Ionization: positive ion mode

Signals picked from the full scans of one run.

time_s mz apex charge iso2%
949 449.388 8.2e1 - -
949 545.481 7.2e1 - -
949 461.385 6.8e1 - -
949 640.594 5.9e1 - -
949 217.107 4.6e1 - -
949 518.467 9.8e1 - -
949 478.436 8.7e1 - -
949 493.443 8.3e1 - -
949 533.482 7.9e1 - -
949 585.493 7.8e1 - -
949 363.277 6.3e1 - -
949 313.237 5.6e1 - -
949 652.670 5.3e1 - -
949 514.435 5.2e1 - -
949 631.485 4.1e1 - -
949 687.187 2.9e1 - -
950 495.466 8.6e1 - -
950 692.640 8.0e1 - -
950 515.427 7.7e1 - -
950 567.558 6.9e1 - -
950 603.554 6.8e1 - -
950 581.585 6.3e1 - -
950 439.390 6.0e1 - -
950 643.565 5.3e1 - -
950 393.220 4.1e1 - -
950 322.294 4.0e1 - -
950 351.271 3.5e1 - -
950 454.378 1.1e2 - -
950 535.494 1.1e2 - -
950 498.504 9.7e1 - -
950 504.455 7.5e1 - -
950 491.432 7.2e1 - -
950 377.309 5.5e1 - -
950 649.625 5.2e1 - -
950 667.603 4.4e1 - -
950 419.333 4.4e1 - -
950 596.503 4.1e1 - -
950 704.688 4.0e1 - -
950 542.566 3.8e1 - -
951 452.401 1.0e2 - -
951 465.403 1.0e2 - -
951 466.418 1.0e2 - -
951 620.611 1.0e2 - -
951 676.667 6.6e1 - -
951 410.924 6.5e1 - -
951 582.502 6.2e1 - -
951 407.341 5.3e1 - -
951 703.539 4.7e1 - -
951 834.638 4.0e1 - -
951 686.534 3.7e1 - -
951 407.934 3.5e1 - -
951 679.679 3.0e1 - -
951 589.550 7.7e1 - -
951 501.405 6.4e1 - -
951 660.645 6.0e1 - -
951 474.394 4.6e1 - -
951 675.494 3.8e1 - -
951 215.128 3.1e1 - -
952 523.495 1.0e2 - -
952 512.516 9.7e1 - -
952 525.518 9.5e1 - -
952 469.437 7.2e1 - -
952 449.383 7.0e1 - -
952 693.633 4.4e1 - -
952 249.185 4.0e1 - -
952 407.925 3.9e1 - -
952 402.288 3.0e1 - -
952 398.213 2.9e1 - -
952 575.533 9.0e1 - -
952 530.446 8.9e1 - -
952 545.471 8.2e1 - -
952 659.536 7.6e1 - -
952 497.492 6.1e1 - -
952 142.993 4.1e1 - -
952 426.405 3.7e1 - -
952 742.631 3.5e1 - -
952 398.366 3.2e1 - -
953 532.481 1.1e2 - -
953 480.444 1.1e2 - -
953 487.384 9.5e1 - -
953 568.581 9.5e1 - -
953 357.259 9.2e1 - -
953 479.430 9.0e1 - -
953 492.445 8.1e1 - -
953 436.386 7.8e1 - -
953 411.354 7.2e1 - -
953 491.423 6.5e1 - -
953 448.381 5.7e1 - -
953 639.537 5.2e1 - -
953 649.651 4.6e1 - -
953 500.410 4.0e1 - -
953 353.285 3.9e1 - -
953 715.200 3.2e1 - -
953 423.358 9.8e1 - -
953 616.584 9.3e1 - -
953 511.498 8.2e1 - -
953 547.498 8.2e1 - -
953 599.514 7.8e1 - -
953 598.513 7.7e1 - -
953 716.552 5.8e1 - -
953 660.499 5.6e1 - -
953 393.322 5.4e1 - -
953 654.585 5.4e1 - -
953 217.104 4.8e1 - -
953 407.337 4.8e1 - -
953 384.345 3.9e1 - -
953 672.648 3.8e1 - -
954 622.627 1.1e2 1 -
954 366.320 9.9e1 - -
954 182.965 9.9e1 - -
954 582.596 8.8e1 - -
954 507.467 8.3e1 - -
954 464.414 6.9e1 - -
954 421.348 6.5e1 - -
954 462.404 6.0e1 - -
954 595.594 5.1e1 - -
954 688.660 4.2e1 - -
954 456.449 3.9e1 - -
954 623.515 3.8e1 - -
954 387.275 3.3e1 - -
954 381.317 3.2e1 - -
954 791.585 3.1e1 - -
954 477.415 9.3e1 - -
954 613.527 7.7e1 - -
954 475.399 7.6e1 - -
954 451.399 7.4e1 - -
954 703.548 6.1e1 - -
954 429.319 5.9e1 - -
954 663.475 5.2e1 - -
954 409.358 5.1e1 - -
954 533.366 4.7e1 - -
954 747.557 4.4e1 - -
954 707.500 4.2e1 - -
954 584.605 3.0e1 - -
954 695.566 2.9e1 - -
955 401.289 1.1e2 - -
955 558.500 9.2e1 - -
955 451.389 8.3e1 - -
955 517.448 6.8e1 - -
955 453.411 6.4e1 - -
955 409.353 6.3e1 - -
955 284.914 5.7e1 - -
955 427.389 5.5e1 - -
955 434.370 4.9e1 - -
955 336.299 4.0e1 - -
955 732.558 3.4e1 - -
955 547.377 3.4e1 - -
955 602.567 1.1e2 - -
955 357.265 9.8e1 - -
955 584.495 9.7e1 - -
955 544.472 8.6e1 - -
955 486.385 5.5e1 - -
955 621.612 5.4e1 - -
955 393.318 4.4e1 - -
955 678.260 4.3e1 - -
955 556.585 4.1e1 - -
955 442.435 3.5e1 - -
956 565.539 1.1e2 - -
956 533.478 8.7e1 - -
956 437.375 7.5e1 - -
956 513.428 7.5e1 - -
956 555.564 5.9e1 - -
956 511.397 5.4e1 - -
956 712.604 5.1e1 1 -
956 500.405 4.2e1 - -
956 637.530 4.1e1 - -
956 499.516 3.8e1 - -
956 686.197 3.5e1 - -
956 542.441 1.1e2 - -
956 480.438 9.7e1 - -
956 571.479 9.6e1 - -
956 495.463 9.3e1 - -
956 603.555 8.5e1 - -
956 436.379 7.6e1 - -
956 527.427 7.1e1 - -
956 459.356 6.9e1 - -
956 497.484 6.7e1 - -
956 631.594 4.6e1 - -
956 368.305 4.5e1 - -
956 352.298 4.2e1 - -
956 499.508 4.0e1 - -
956 611.647 3.7e1 - -
957 509.479 9.4e1 - -
957 539.529 8.4e1 - -
957 630.600 8.2e1 - -
957 461.383 6.9e1 - -
957 540.447 6.8e1 - -
957 624.645 6.5e1 - -
957 644.498 5.7e1 - -
957 415.304 5.3e1 - -
957 597.610 3.7e1 - -
957 518.463 9.6e1 - -
957 527.437 8.7e1 - -
957 141.961 7.5e1 - -
957 605.584 6.0e1 - -
957 457.349 5.6e1 - -
957 472.377 4.1e1 - -
957 729.606 3.4e1 - -
958 537.512 1.1e2 - -
958 521.479 1.1e2 - -
